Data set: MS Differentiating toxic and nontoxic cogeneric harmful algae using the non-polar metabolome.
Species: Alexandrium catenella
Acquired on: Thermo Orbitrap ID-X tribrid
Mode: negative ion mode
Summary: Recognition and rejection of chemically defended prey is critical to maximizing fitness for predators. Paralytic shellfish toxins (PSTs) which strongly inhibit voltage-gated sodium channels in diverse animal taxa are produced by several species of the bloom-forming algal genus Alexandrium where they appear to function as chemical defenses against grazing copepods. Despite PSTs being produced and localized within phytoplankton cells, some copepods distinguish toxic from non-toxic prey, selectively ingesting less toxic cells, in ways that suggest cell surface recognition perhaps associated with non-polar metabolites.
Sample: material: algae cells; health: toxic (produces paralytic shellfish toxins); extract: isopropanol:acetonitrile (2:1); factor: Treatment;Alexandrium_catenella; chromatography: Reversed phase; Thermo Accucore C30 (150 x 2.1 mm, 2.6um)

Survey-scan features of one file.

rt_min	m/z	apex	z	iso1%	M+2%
1.84	608.380	1.8e5	1	35	-
1.84	576.375	1.2e5	-	-	-
1.85	909.449	1.3e5	1	62	-
1.85	341.206	9.7e4	-	-	-
1.86	898.971	2.0e5	-	-	-
1.86	784.994	1.4e5	-	-	-
1.86	441.265	1.3e5	-	-	-
1.86	439.286	1.2e5	-	-	-
1.86	756.433	1.1e5	1	48	-
1.87	419.302	1.5e5	-	-	-
1.87	519.274	1.5e5	1	37	-
1.87	861.434	1.5e5	-	-	-
1.87	921.449	9.0e4	-	-	-
1.88	411.242	9.5e4	-	-	-
1.88	707.161	9.5e4	-	-	-
1.88	1050.537	9.4e4	-	-	-
1.88	417.286	9.3e4	-	-	-
1.88	535.314	9.2e4	-	-	-
1.88	673.338	8.9e4	-	-	-
1.89	857.433	1.9e5	-	-	-
1.89	524.337	1.6e5	-	-	-
1.89	826.460	1.2e5	-	-	-
1.90	629.225	2.2e5	1	59	-
1.90	299.099	1.4e5	-	-	-
1.90	923.465	1.2e5	-	-	-
1.90	653.301	1.1e5	-	-	-
1.90	713.503	9.2e4	-	-	-
1.91	609.327	3.2e5	1	54	-
1.91	1263.360	1.7e5	1	83	-
1.91	711.487	1.4e5	-	-	-
1.91	295.228	1.2e5	-	-	-
1.91	891.457	1.1e5	1	69	-
1.91	303.200	1.1e5	-	-	-
1.91	935.465	1.1e5	-	-	-
1.91	865.415	9.5e4	-	-	-
1.92	367.231	1.9e5	-	-	-
1.92	875.444	1.6e5	-	-	-
1.92	889.442	1.5e5	1	45	-
1.93	353.215	1.6e5	-	-	-
1.93	783.162	1.3e5	1	45	-
1.93	767.493	1.0e5	-	-	-
1.93	723.430	1.0e5	-	-	-
1.94	963.386	4.1e5	1	73	23
1.94	681.419	2.7e5	1	26	-
1.94	1293.371	1.4e5	1	88	-
1.94	1049.533	1.4e5	-	-	-
1.94	397.238	1.2e5	1	43	-
1.94	455.244	1.1e5	-	-	-
1.94	659.155	1.1e5	1	45	60
1.94	699.357	1.1e5	-	-	-
1.94	679.407	1.0e5	-	-	-
1.94	1247.365	1.0e5	1	104	-
1.95	383.223	3.2e5	1	34	-
1.95	737.172	2.8e5	1	37	-
1.95	373.111	2.3e5	-	-	-
1.95	159.975	2.2e5	-	-	-
1.95	407.187	1.7e5	-	-	-
1.95	483.274	1.5e5	-	-	-
1.95	297.222	1.2e5	-	-	-
1.95	1067.544	1.2e5	-	-	-
1.95	441.138	1.1e5	-	-	-
1.95	581.299	9.8e4	-	-	-
1.96	822.440	5.6e5	-	-	-
1.96	264.161	5.2e5	1	18	-
1.96	536.345	4.9e5	1	22	-
1.96	672.185	4.3e5	1	18	-
1.96	969.556	3.4e5	1	70	26
1.96	273.187	3.1e5	-	-	-
1.96	343.227	2.8e5	1	24	-
1.96	747.409	1.8e5	-	-	-
1.96	593.359	1.7e5	1	45	-
1.96	897.372	1.5e5	-	-	-
1.96	402.114	1.4e5	-	-	-
1.96	1051.549	1.4e5	1	56	-
1.96	1158.552	4.1e5	1	68	-
1.96	1299.541	3.6e5	1	97	50
1.96	739.394	1.5e5	-	-	-
1.98	828.567	4.3e5	1	56	-
1.98	757.381	1.7e5	1	41	-
1.98	888.969	1.4e5	-	-	-
1.98	380.223	9.3e4	-	-	-
1.99	588.375	2.9e5	1	55	-
1.99	544.290	2.0e5	-	-	-
1.99	648.344	1.2e5	-	-	-
1.99	255.233	1.1e5	-	-	-
1.99	861.465	9.6e4	-	-	-
1.99	569.022	9.5e4	-	-	-
2.00	699.381	3.9e5	1	43	-
2.00	429.286	2.6e5	-	-	-
2.00	823.443	1.4e5	-	-	-
2.00	1795.076	1.3e5	1	143	93
2.00	1091.720	1.3e5	1	65	-
2.01	476.302	4.5e5	1	23	-
2.01	1513.100	2.3e5	1	102	40
2.01	417.211	2.0e5	-	-	-
2.01	1654.088	1.8e5	1	99	69
2.01	1480.902	1.5e5	-	-	-
2.01	430.297	1.1e5	-	-	-
2.01	645.343	1.1e5	1	46	-
2.01	718.954	9.9e4	-	-	-
2.02	629.348	5.3e5	1	37	-
2.02	1305.711	4.4e5	2	86	-
2.02	1480.401	1.9e5	-	-	-
2.02	659.401	1.9e5	1	49	-
2.02	1235.216	1.6e5	2	132	-
2.02	771.396	1.5e5	1	53	-
2.02	1550.394	1.3e5	2	138	-
2.02	1621.389	1.1e5	1	82	-
2.03	990.532	2.0e5	2	105	-
2.03	720.400	1.7e5	-	-	-
2.03	173.436	1.3e5	-	-	-
2.03	271.228	1.3e5	-	-	-
2.03	450.359	1.2e5	-	-	-
2.03	1621.890	9.7e4	-	-	-
2.04	692.459	3.0e5	1	47	-
2.04	717.422	1.8e5	1	49	-
2.04	618.385	1.5e5	-	-	-
2.04	354.301	1.5e5	-	-	-
2.04	397.332	1.4e5	-	-	-
2.04	297.244	1.1e5	-	-	-
2.04	759.396	9.4e4	-	-	-
2.05	395.244	2.9e5	-	-	-
2.05	580.339	2.7e5	-	-	-
2.05	1007.523	2.2e5	-	-	-
2.05	705.242	1.4e5	1	57	-
2.05	883.452	1.2e5	-	-	-
2.05	459.276	1.0e5	-	-	-
2.05	689.247	9.8e4	-	-	-
2.06	413.270	2.3e5	-	-	-
2.06	743.341	1.7e5	1	44	-
2.06	646.417	1.0e5	1	60	-
2.07	734.186	2.5e5	1	41	-
2.07	1128.541	1.6e5	1	85	-
2.07	259.002	1.3e5	-	-	-
2.07	737.415	1.2e5	-	-	-
2.07	949.481	1.2e5	1	71	-
2.07	888.484	1.0e5	-	-	-
2.07	807.510	9.9e4	-	-	-
2.07	863.483	9.6e4	-	-	-
2.08	683.199	5.1e5	1	41	-
2.08	699.195	2.4e5	-	-	-
2.08	257.213	2.3e5	1	24	-
2.08	1103.639	1.5e5	1	79	-
2.08	469.030	1.2e5	-	-	-
2.08	469.285	4.7e5	1	31	-
2.08	665.325	4.2e5	1	41	34
2.08	963.496	1.7e5	-	-	-
2.08	692.344	1.6e5	-	-	-
2.09	1113.464	5.1e5	1	74	27
2.09	756.490	4.5e5	1	42	-
2.09	1083.490	3.3e5	1	71	-
2.09	168.836	2.3e5	-	-	-
2.09	458.162	2.2e5	-	-	-
2.09	401.254	1.7e5	-	-	-
2.09	1315.535	1.6e5	1	100	-
2.09	367.231	1.3e5	-	-	-
2.09	909.408	1.2e5	1	84	-
2.09	746.469	1.1e5	-	-	-
2.09	903.475	1.0e5	-	-	-
2.09	159.979	9.6e4	-	-	-
2.10	642.174	5.4e5	1	24	-
2.10	1279.355	5.2e5	1	95	52
2.10	375.236	4.6e5	-	-	-
2.10	939.383	4.5e5	1	78	-
2.10	513.311	3.4e5	1	27	-
2.10	610.473	2.9e5	1	27	-
2.10	381.247	2.2e5	-	-	-
2.10	847.452	2.2e5	1	52	-
2.10	773.415	2.0e5	1	46	-
2.10	670.417	1.9e5	1	56	-
2.10	790.511	1.7e5	-	-	-
2.10	557.336	1.4e5	-	-	-
2.10	374.239	1.4e5	-	-	-
2.10	363.221	1.2e5	-	-	-
2.10	846.475	1.0e5	-	-	-
2.10	1325.360	9.7e4	1	100	-
2.10	421.239	9.1e4	-	-	-
2.11	859.450	3.7e5	1	57	-
2.11	489.278	3.3e5	1	41	-
2.11	401.235	2.7e5	1	27	-
2.11	707.161	2.6e5	1	55	-
2.11	531.319	2.0e5	-	-	-
2.11	172.830	1.9e5	-	-	-
2.11	401.164	1.8e5	-	-	-
2.11	775.431	1.5e5	-	-	-
2.11	684.171	1.3e5	-	-	-
2.11	1265.982	1.0e5	-	-	-
2.11	700.198	1.0e5	-	-	-
2.11	172.832	9.4e4	-	-	-
2.11	424.294	9.0e4	-	-	-
2.12	159.975	3.1e5	-	-	-
2.12	791.426	2.8e5	1	53	-
2.12	675.150	1.4e5	-	-	-
2.13	489.261	3.3e5	1	31	-
2.13	639.388	2.9e5	1	26	-
2.13	879.478	2.3e5	1	55	-
2.13	841.438	2.1e5	-	-	-
2.13	156.981	1.6e5	-	-	-
2.13	455.317	1.5e5	-	-	-
2.13	276.992	1.1e5	-	-	-
